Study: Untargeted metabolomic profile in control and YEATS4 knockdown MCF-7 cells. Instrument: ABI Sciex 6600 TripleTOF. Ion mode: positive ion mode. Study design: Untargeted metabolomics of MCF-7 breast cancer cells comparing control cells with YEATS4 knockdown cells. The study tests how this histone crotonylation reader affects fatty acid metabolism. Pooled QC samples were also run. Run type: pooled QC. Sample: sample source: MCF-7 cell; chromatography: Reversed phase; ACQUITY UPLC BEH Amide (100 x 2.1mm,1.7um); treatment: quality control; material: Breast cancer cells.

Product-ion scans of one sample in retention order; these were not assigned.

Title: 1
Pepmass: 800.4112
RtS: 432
masses: [136.0694, 237.9245, 267.3118, 316.1654, 333.6865, 335.0176, 343.1590, 354.2755, 377.9767, 387.1991, 396.1940, 414.2077, 457.2688, 476.8364, 477.1893, 479.3838, 485.2573, 485.5050, 485.7775, 511.3246, 550.0746, 555.1293, 560.2103, 561.3718, 565.4749, 567.1437, 653.3514, 655.3394, 661.1409, 661.3433, 690.0369, 696.3604, 765.1188, 782.4171, 783.2979, 800.4096]
heights: [5, 5, 5, 15, 5, 5, 5, 5, 5, 10, 5, 10, 5, 4, 4, 4, 36, 4, 4, 5, 5, 4, 4, 4, 4, 4, 5, 5, 5, 38, 5, 5, 5, 5, 5, 100]

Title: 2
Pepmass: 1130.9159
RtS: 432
masses: [198.1258, 226.1343, 269.1739, 270.1224, 272.1704, 273.1729, 289.1364, 297.1755, 371.1715, 372.1794, 383.2106, 389.1844, 426.2526, 428.2104, 470.2520, 471.2369, 472.2473, 485.2511, 488.2494, 489.2467, 497.2964, 498.2904, 568.3224, 569.3314, 570.3478, 582.3046, 699.3862, 700.3864, 800.4295, 927.5117, 928.5349, 1128.4885, 1128.6207, 1128.7671, 1129.0740, 1130.9165]
heights: [5, 7, 3, 3, 54, 5, 3, 5, 11, 3, 3, 8, 3, 3, 52, 8, 3, 3, 41, 10, 65, 14, 100, 20, 3, 3, 19, 5, 8, 5, 5, 5, 8, 5, 5, 8]

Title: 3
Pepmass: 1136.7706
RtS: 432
masses: [272.1727, 273.1822, 274.1866, 291.8407, 297.1707, 319.1486, 353.1575, 371.1797, 372.1550, 389.1789, 470.2581, 471.2613, 488.2463, 494.1580, 497.2964, 498.3061, 499.2885, 568.3392, 569.3314, 570.3478, 606.2925, 699.3788, 913.5049, 927.4817, 1128.4885, 1131.0961, 1131.2236, 1131.3513, 1131.5026, 1131.6538, 1134.1987, 1134.3502, 1134.4969, 1134.6389, 1134.7621, 1136.7560]
heights: [44, 18, 9, 9, 9, 9, 18, 9, 9, 9, 44, 26, 64, 9, 44, 18, 9, 100, 35, 9, 9, 35, 18, 18, 18, 18, 18, 35, 18, 18, 26, 35, 18, 35, 26, 65]

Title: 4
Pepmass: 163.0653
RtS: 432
masses: [40.0203, 41.0411, 43.0190, 43.9802, 45.0340, 46.0650, 46.9226, 47.9691, 54.0375, 55.0068, 56.0782, 57.0729, 57.9971, 59.0702, 60.0898, 69.0534, 72.9886, 78.9891, 101.9517, 103.0929, 104.0483, 104.8627, 106.0664, 106.9525, 107.0645, 109.1012, 110.0294, 110.1459, 115.0413, 117.0275, 120.0863, 122.0455, 126.0446, 130.0632, 130.9703, 141.9862]
heights: [43, 43, 50, 43, 43, 43, 43, 43, 43, 43, 43, 50, 43, 43, 43, 43, 50, 43, 43, 100, 100, 43, 43, 43, 43, 43, 43, 43, 43, 43, 43, 43, 43, 43, 43, 50]

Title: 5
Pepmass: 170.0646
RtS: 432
masses: [44.0501, 70.0672, 72.0825, 83.0622, 124.0910]
heights: [3, 6, 100, 5, 8]

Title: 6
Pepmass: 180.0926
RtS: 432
masses: [45.0349, 56.0540, 56.9647, 70.0661, 72.0837, 81.0369, 83.0609, 96.0720, 107.0645, 124.0894, 137.1105]
heights: [8, 8, 8, 11, 100, 5, 11, 5, 5, 13, 5]

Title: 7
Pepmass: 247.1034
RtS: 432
masses: [70.0649, 84.0449, 136.0659, 148.0651, 149.0724, 190.0768]
heights: [12, 3, 100, 18, 6, 3]

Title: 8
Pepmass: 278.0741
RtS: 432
masses: [61.0282, 69.0358, 80.9736, 85.0308, 97.0304, 98.9865, 109.0322, 116.0111, 127.0405, 145.0538]
heights: [4, 6, 4, 40, 18, 100, 5, 5, 10, 6]

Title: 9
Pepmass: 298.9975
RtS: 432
masses: [57.9918, 69.0370, 70.0684, 80.9800, 83.0878, 85.0321, 86.0864, 91.0415, 97.0373, 98.9851, 109.0293, 116.0126, 118.9249, 127.0453, 133.0533, 136.9361, 137.0661, 145.0571, 146.9778, 180.8771, 182.9146, 184.1273, 185.0706, 185.9760, 189.7824, 192.0018, 193.0997, 195.1145, 196.9661, 198.8799, 200.0470, 201.1657, 204.0723, 204.8721, 209.7751, 265.2498]
heights: [6, 6, 6, 6, 6, 17, 6, 6, 11, 100, 11, 11, 17, 11, 6, 45, 6, 6, 6, 5, 5, 5, 5, 5, 5, 5, 5, 5, 6, 5, 6, 5, 5, 5, 6, 6]

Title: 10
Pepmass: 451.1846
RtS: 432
masses: [61.0293, 69.0300, 70.0308, 84.0462, 88.0415, 96.0417, 101.0724, 109.9366, 126.0572, 136.0741, 136.9361, 138.0600, 144.0619, 168.0724, 171.0424, 182.0243, 186.0776, 189.0435, 192.0134, 204.0944, 213.0527, 214.0385, 221.1134, 230.1054, 231.0700, 248.0955, 254.0858, 307.9897, 309.1821, 336.0984, 339.9872, 353.1914, 399.1390, 415.1716, 433.1592, 445.1959]
heights: [7, 7, 7, 20, 7, 7, 7, 13, 100, 13, 7, 13, 7, 20, 7, 7, 13, 7, 7, 33, 20, 13, 7, 7, 33, 33, 7, 6, 6, 7, 7, 7, 7, 7, 7, 7]

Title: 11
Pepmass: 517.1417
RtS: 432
masses: [72.0813, 136.0659, 170.0623, 348.0835]
heights: [7, 100, 30, 94]

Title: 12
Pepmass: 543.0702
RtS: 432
masses: [70.0649, 120.9689, 136.0659, 137.0677, 170.0642, 184.0759, 185.0515, 227.1135, 282.1625, 283.0296, 348.0861, 362.9857, 374.1744, 380.9960, 429.0682, 517.2742]
heights: [4, 49, 23, 4, 14, 4, 45, 6, 4, 100, 13, 8, 13, 8, 6, 4]

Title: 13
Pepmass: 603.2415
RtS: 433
masses: [120.9658, 147.0835, 170.0642, 185.0458, 195.8631, 214.0858, 225.0891, 227.1114, 241.0843, 259.1014, 273.1261, 278.9212, 283.0319, 291.1301, 309.1475, 327.1337, 345.1478, 359.2122, 374.1771, 375.1754, 423.0952, 456.1720, 474.1910, 567.2133, 585.2206, 603.2469]
heights: [5, 10, 5, 5, 5, 5, 5, 5, 5, 8, 5, 8, 10, 8, 8, 100, 5, 5, 8, 8, 5, 8, 5, 5, 8, 73]

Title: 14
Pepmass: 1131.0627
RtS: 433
masses: [86.0981, 226.1276, 227.1347, 270.1244, 272.1701, 273.1819, 274.1746, 288.1357, 297.1679, 327.1286, 353.1518, 371.1738, 389.1950, 452.2453, 470.2362, 471.2546, 480.2821, 488.2487, 489.2710, 490.2538, 497.2958, 498.2992, 499.2847, 541.3118, 568.3284, 569.3340, 570.3270, 603.2331, 699.3817, 812.4852, 813.4388, 913.5081, 927.4934, 1128.7704, 1128.9167, 1131.0663]
heights: [8, 10, 5, 5, 78, 13, 5, 5, 10, 10, 8, 13, 13, 5, 58, 10, 5, 64, 14, 5, 73, 21, 5, 5, 100, 31, 8, 8, 29, 5, 5, 8, 10, 8, 8, 21]

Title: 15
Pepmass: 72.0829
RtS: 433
masses: [42.0366, 42.8809, 43.9755, 44.6698, 46.9159, 47.9321, 49.0644, 49.9097, 51.0299, 53.0258, 55.8648, 56.0509, 56.6945, 57.0623, 57.2844, 57.6722, 59.9037, 62.4494, 63.0170, 64.3573, 64.6191, 65.2851, 66.4576, 66.5998, 66.9960, 67.2920, 67.8233, 68.2197, 70.0661, 72.0838]
heights: [100, 25, 21, 25, 21, 21, 21, 21, 21, 21, 25, 21, 21, 25, 21, 21, 21, 25, 21, 21, 21, 21, 21, 21, 21, 21, 21, 21, 25, 50]

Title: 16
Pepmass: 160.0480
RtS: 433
masses: [41.0375, 41.9774, 54.0376, 55.0568, 56.0488, 58.9957, 60.0866, 65.0423, 65.8860, 68.0527, 70.0673, 70.9973, 72.0456, 74.0091, 75.0124, 77.0403, 80.0519, 80.9775, 85.0101, 86.0069, 87.0278, 98.9907, 100.0788, 102.0028, 104.1014, 105.0009, 109.0425, 109.9071, 114.0412, 114.9570, 115.0610, 117.0610, 120.8824, 124.0722, 129.1704, 132.0486]
heights: [6, 5, 11, 11, 29, 23, 6, 5, 5, 23, 11, 17, 6, 5, 5, 5, 23, 6, 11, 69, 17, 6, 29, 5, 5, 5, 5, 5, 100, 5, 5, 5, 6, 5, 5, 5]

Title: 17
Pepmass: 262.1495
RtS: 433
masses: [46.0669, 55.0558, 56.0488, 60.0844, 60.9656, 68.0504, 69.0347, 70.0637, 71.0779, 78.9866, 80.9775, 84.0823, 85.0334, 86.0981, 88.0389, 93.0112, 95.0897, 97.0332, 98.0339, 98.9865, 101.0738, 104.1128, 112.0628, 114.0352, 130.0600, 134.0994, 139.0907, 142.0416, 152.0280, 158.9603, 166.9611, 175.1248, 184.9732, 202.9837, 244.0546, 262.1485]
heights: [3, 3, 6, 6, 3, 3, 3, 9, 9, 3, 3, 56, 3, 62, 3, 3, 3, 6, 6, 12, 3, 3, 3, 3, 9, 3, 3, 3, 3, 12, 6, 6, 100, 12, 6, 6]

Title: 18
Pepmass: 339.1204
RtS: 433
masses: [70.0661, 72.0802, 84.0449, 85.0309, 109.0777, 113.0513, 131.0508, 135.0580, 136.0742, 145.9574, 153.0729, 154.0796, 155.0860, 156.0957, 158.9549, 165.0164, 170.0624, 181.0681, 182.0698, 184.9770, 210.0949, 217.9857, 229.0323, 235.0240, 256.1038, 257.1101, 304.0710, 322.0951]
heights: [7, 100, 4, 4, 7, 7, 4, 4, 4, 4, 4, 4, 53, 4, 9, 4, 100, 83, 9, 4, 4, 4, 4, 4, 27, 4, 4, 7]

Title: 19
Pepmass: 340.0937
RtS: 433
masses: [44.0520, 72.0838, 73.0871, 84.0462, 85.0412, 97.0304, 106.0186, 107.9972, 109.0821, 112.0509, 113.0394, 118.9249, 123.0631, 127.0501, 130.0520, 131.0476, 135.0564, 136.0692, 136.9345, 153.0694, 155.0860, 156.0957, 170.0642, 171.0645, 181.0719, 182.0717, 184.0149, 193.0392, 196.9622, 199.0763, 216.0356, 220.9567, 240.1078, 256.0993, 257.1146, 262.9523]
heights: [7, 10, 7, 10, 10, 7, 7, 7, 7, 7, 7, 7, 53, 7, 17, 20, 7, 47, 100, 3, 14, 7, 21, 10, 23, 10, 7, 7, 47, 10, 7, 10, 7, 7, 14, 7]

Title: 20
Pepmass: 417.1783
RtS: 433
masses: [70.0649, 72.0897, 116.0717, 127.0881, 129.1018, 134.0489, 136.0594, 136.9444, 145.0623, 155.0878, 156.0870, 159.0878, 170.0624, 171.0719, 173.0240, 180.0879, 181.0548, 185.0975, 186.0451, 187.0778, 196.9504, 209.0817, 227.1136, 230.0969, 240.1361, 244.1754, 245.0810, 247.1181, 254.9872, 256.1375, 259.1128, 266.1273, 284.1396, 299.0048, 302.1088, 320.1282]
heights: [100, 11, 22, 54, 22, 11, 11, 11, 11, 32, 22, 11, 22, 11, 11, 22, 11, 11, 11, 32, 11, 11, 11, 11, 11, 11, 32, 11, 11, 11, 11, 22, 32, 22, 22, 22]

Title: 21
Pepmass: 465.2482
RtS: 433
masses: [49.0201, 70.0661, 118.0850, 126.0557, 130.0600, 136.0627, 143.0802, 151.1956, 155.0825, 158.0932, 170.0642, 179.0559, 182.7760, 186.0873, 189.0900, 204.1005, 205.8369, 227.1200, 242.0455, 244.1029, 245.1448, 247.0960, 259.0811, 262.1576, 291.8477, 302.9276, 319.2036, 344.0157, 345.1976, 359.1378, 370.2485, 371.0765, 383.7304, 399.1925, 417.1442, 423.1995]
heights: [7, 13, 13, 13, 7, 13, 7, 7, 7, 7, 7, 7, 7, 7, 7, 7, 7, 7, 7, 7, 7, 7, 7, 100, 7, 7, 7, 7, 7, 7, 7, 7, 7, 7, 7, 7]

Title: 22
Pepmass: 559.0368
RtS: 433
masses: [50.0677, 136.0709, 136.9444, 144.9201, 156.0624, 168.0615, 170.0404, 181.0983, 194.9438, 196.9661, 201.0282, 228.9366, 234.9185, 238.9616, 262.1508, 266.1387, 273.1495, 280.9812, 298.1476, 298.9999, 317.0128, 333.1140, 336.9571, 339.0525, 348.0784, 378.9607, 396.9745, 414.9771, 430.2278, 443.0547, 453.0319, 461.0507, 465.2517, 472.2102, 502.9217, 541.2369]
heights: [6, 6, 12, 6, 6, 6, 6, 6, 6, 12, 6, 6, 12, 6, 12, 6, 6, 6, 6, 100, 6, 6, 6, 6, 18, 6, 100, 6, 6, 12, 6, 24, 18, 12, 6, 12]

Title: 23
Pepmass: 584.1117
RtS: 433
masses: [97.0290, 112.0524, 324.0705]
heights: [5, 100, 38]

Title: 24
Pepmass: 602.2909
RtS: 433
masses: [70.0649, 97.0304, 109.0322, 110.0693, 112.0553, 113.0139, 137.9478, 169.1509, 195.1165, 199.1159, 204.0945, 211.0411, 213.0200, 214.1352, 226.0707, 227.1073, 243.2802, 277.1076, 279.0011, 324.0755, 325.0452, 342.0506, 362.1964, 374.1664, 376.0117, 390.0718, 397.2042, 398.2243, 407.2408, 408.2510, 424.8693, 442.8506, 446.0950, 489.2059, 505.2914, 584.2150]
heights: [13, 13, 6, 6, 32, 6, 6, 6, 6, 6, 13, 6, 6, 6, 6, 13, 6, 13, 6, 19, 26, 6, 6, 100, 13, 6, 6, 6, 13, 19, 6, 6, 6, 19, 13, 13]

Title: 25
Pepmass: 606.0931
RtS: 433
masses: [104.1301, 134.0392, 325.0452, 328.0241, 346.0519, 444.0196, 570.8375, 588.0972]
heights: [4, 4, 4, 4, 100, 22, 4, 4]

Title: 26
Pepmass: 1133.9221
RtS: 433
masses: [57.9982, 70.0684, 86.0981, 155.0825, 226.1256, 270.1175, 272.1725, 273.1773, 274.1771, 297.1656, 346.0624, 371.1712, 389.1896, 470.2425, 471.2457, 488.2490, 489.2587, 497.2803, 498.3088, 499.2943, 519.2677, 568.3220, 569.3275, 570.3474, 699.4005, 700.3746, 701.4052, 813.4913, 862.8433, 927.5109, 1131.3408, 1131.4827, 1131.6293, 1131.7664, 1131.9365, 1133.9233]
heights: [6, 6, 6, 6, 12, 6, 100, 16, 6, 6, 6, 12, 12, 40, 15, 42, 9, 59, 12, 6, 6, 55, 25, 9, 15, 19, 6, 6, 6, 6, 23, 58, 54, 26, 12, 9]

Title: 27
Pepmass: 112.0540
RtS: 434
masses: [40.0185, 42.0384, 43.0329, 50.9406, 52.0205, 54.0366, 54.9953, 56.9032, 58.0657, 61.9064, 66.0995, 67.0329, 68.0168, 69.0488, 70.0379, 71.0258, 73.0115, 74.0648, 79.8873, 80.0582, 82.0586, 82.8664, 83.0456, 84.0476, 85.0102, 87.8940, 90.9880, 94.0429, 95.0294, 95.9674, 98.0089, 99.8947, 107.0777, 110.1106]
heights: [8, 10, 20, 8, 20, 8, 8, 8, 8, 8, 8, 20, 40, 30, 8, 8, 8, 8, 8, 8, 10, 8, 8, 10, 8, 8, 8, 40, 100, 8, 8, 8, 8, 8]

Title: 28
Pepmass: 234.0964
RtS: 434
masses: [56.0509, 80.0519, 83.0366, 84.0463, 106.0303, 123.0584]
heights: [8, 6, 3, 10, 3, 100]

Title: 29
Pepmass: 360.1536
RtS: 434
masses: [70.0661, 88.0429, 97.0360, 134.0343, 148.0755, 185.0975, 213.0960, 231.1022, 237.0905, 245.1207, 248.1045, 263.1029]
heights: [100, 5, 5, 8, 5, 13, 10, 5, 5, 5, 5, 5]

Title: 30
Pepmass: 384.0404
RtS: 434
masses: [59.0562, 70.0673, 97.0318, 102.0568, 112.0539, 123.0631, 124.0660, 129.0731, 136.0644, 158.9621, 172.0236, 180.9755, 188.1019, 192.1071, 204.9789, 213.8434, 216.0914, 223.1054, 234.1008, 252.0783, 254.9784, 263.0869, 264.0155, 265.0006, 268.0383, 269.9976, 283.0251, 287.1920, 288.0095, 288.9356, 290.9410, 309.0786, 311.1253, 325.0049, 360.1428, 370.7329]
heights: [4, 15, 7, 4, 100, 7, 4, 4, 11, 4, 15, 7, 4, 4, 4, 4, 4, 4, 4, 7, 4, 4, 4, 7, 4, 20, 11, 3, 3, 4, 3, 4, 4, 7, 4, 7]

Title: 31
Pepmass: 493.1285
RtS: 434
masses: [72.0838, 112.0554, 170.0661, 324.0706]
heights: [18, 36, 100, 4]

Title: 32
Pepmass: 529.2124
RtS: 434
masses: [62.0458, 70.0685, 72.0814, 97.0304, 112.0524, 134.0295, 136.0677, 170.0625, 171.9499, 213.0857, 223.0886, 224.0910, 230.1077, 259.8713, 263.0892, 308.9526, 324.0479, 324.9694, 328.0904, 341.0092, 346.0416, 360.1588, 365.8997, 369.4460, 370.0838, 371.4341, 372.8004, 396.9719, 400.0945, 400.2604, 442.1798, 454.1126, 472.2257, 493.1805, 511.2831, 521.6533]
heights: [15, 29, 29, 29, 29, 15, 15, 100, 15, 29, 15, 29, 15, 15, 15, 15, 15, 13, 15, 29, 15, 59, 15, 13, 13, 13, 13, 15, 15, 15, 15, 15, 15, 15, 15, 29]

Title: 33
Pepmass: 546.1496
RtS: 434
masses: [70.0685, 112.0524, 115.0867, 147.0802, 169.0962, 170.0698, 193.0569, 223.0844, 227.1095, 238.1173, 243.8857, 244.1294, 246.1074, 247.8456, 248.0027, 264.1342, 269.1208, 277.1124, 282.1227, 286.0476, 298.1526, 302.0992, 320.1410, 324.0706, 329.1502, 340.7809, 360.1588, 377.2229, 388.7297, 390.9523, 396.1603, 437.7404, 510.8002, 528.1121, 528.2155, 529.1978]
heights: [12, 100, 6, 6, 6, 6, 6, 23, 6, 6, 6, 6, 6, 6, 6, 12, 6, 6, 6, 6, 6, 6, 6, 29, 6, 6, 6, 6, 6, 6, 6, 6, 6, 6, 12, 6]

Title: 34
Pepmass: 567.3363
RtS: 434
masses: [70.0649, 112.0599, 129.1050, 177.0364, 195.1303, 213.1247, 231.0531, 243.0480, 258.1591, 278.1943, 310.1865, 323.2186, 327.2102, 337.1998, 355.2151, 421.1005, 434.2484, 438.3022, 452.2726, 475.1069, 492.1386, 549.3397, 550.1602, 565.5649, 567.3376]
heights: [3, 3, 7, 7, 3, 10, 3, 3, 5, 3, 87, 3, 3, 17, 19, 9, 3, 5, 7, 3, 3, 3, 5, 3, 100]

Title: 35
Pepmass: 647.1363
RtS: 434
masses: [72.0790, 102.0440, 112.0539, 136.0611, 176.9672, 189.0031, 208.0953, 209.8954, 213.1022, 235.0263, 242.1659, 269.0885, 273.3354, 292.3498, 304.9785, 308.0911, 309.1058, 310.1890, 314.1668, 324.0757, 337.1998, 342.1027, 346.0547, 355.2283, 371.7809, 386.0577, 403.2406, 414.2361, 421.1149, 424.9825, 434.2425, 438.2816, 442.9721, 447.4587, 458.4986, 567.3444]
heights: [5, 5, 60, 5, 5, 5, 5, 5, 5, 5, 5, 5, 5, 5, 5, 5, 5, 28, 5, 100, 10, 5, 25, 5, 5, 5, 5, 5, 5, 5, 5, 5, 5, 5, 5, 25]

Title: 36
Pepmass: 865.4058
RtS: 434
masses: [68.9985, 82.9816, 112.0480, 136.0841, 138.9467, 153.8704, 189.9762, 209.1692, 212.1063, 224.9986, 226.1278, 261.7687, 272.1610, 291.1591, 324.0681, 346.0495, 375.6768, 380.1875, 393.0503, 398.0591, 417.2277, 487.7711, 528.1121, 572.3632, 573.0897, 574.2914, 584.0352, 597.2392, 599.0471, 601.2643, 606.0709, 636.3145, 647.1693, 647.3337, 653.2794, 865.4175]
heights: [8, 8, 16, 16, 8, 8, 8, 8, 8, 8, 16, 8, 8, 8, 24, 8, 8, 8, 8, 8, 8, 8, 16, 8, 8, 8, 8, 8, 8, 8, 16, 8, 8, 16, 8, 100]

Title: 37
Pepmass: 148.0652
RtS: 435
masses: [41.0403, 42.0457, 56.0530, 57.0485, 58.0646, 63.0070, 64.9313, 74.0092, 84.0488, 85.0529, 102.0582, 103.0373, 106.9090, 118.0744, 131.0557]
heights: [16, 6, 37, 3, 3, 3, 6, 10, 100, 22, 6, 3, 6, 3, 3]

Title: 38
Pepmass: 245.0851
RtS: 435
masses: [41.0394, 46.0250, 70.0696, 77.0256, 80.0506, 82.0280, 84.0450, 85.0296, 86.0982, 88.0455, 98.9880, 101.0159, 102.0128, 102.9731, 112.0539, 113.0513, 114.0412, 122.9743, 134.9666, 135.0874, 142.0366, 156.0133, 156.9186, 157.1053, 161.8813, 162.8393, 163.0761, 165.0941, 170.0276, 172.0107, 173.2108, 175.9106, 176.9690, 182.0415, 184.0836, 190.8450]
heights: [15, 15, 44, 15, 29, 29, 73, 15, 15, 15, 15, 15, 15, 29, 15, 15, 29, 15, 15, 15, 100, 29, 13, 15, 13, 13, 13, 13, 15, 13, 13, 13, 13, 15, 15, 15]

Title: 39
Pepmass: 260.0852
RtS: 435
masses: [57.0368, 72.0874, 81.0724, 83.0622, 84.0488, 98.9796, 104.1100, 105.1148, 106.1055, 109.0337, 112.0286, 114.0547, 119.0614, 123.0553, 127.0422, 130.0505, 135.0874, 136.9264, 139.9939, 144.8542, 153.8529, 154.0395, 154.9408, 157.0436, 158.0014, 159.1570, 161.8509, 163.1210, 163.9225, 164.1115, 168.0670, 173.7865, 180.1012, 186.0835, 201.1419, 246.8244]
heights: [9, 9, 9, 9, 17, 100, 17, 9, 9, 17, 9, 9, 9, 17, 9, 9, 9, 9, 9, 9, 7, 7, 7, 9, 7, 7, 7, 9, 7, 7, 17, 9, 9, 9, 9, 9]

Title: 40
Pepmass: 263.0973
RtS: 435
masses: [41.0394, 70.0320, 71.0495, 74.0273, 84.0437, 85.0905, 87.1000, 88.0429, 98.9810, 102.0568, 116.0384, 129.0699, 130.0553, 134.0490, 136.0463, 139.0477, 148.0670, 157.0542, 181.0681, 185.0650, 185.9743, 199.0863]
heights: [9, 9, 6, 9, 100, 9, 9, 27, 6, 45, 14, 6, 19, 46, 9, 6, 6, 6, 9, 9, 6, 6]
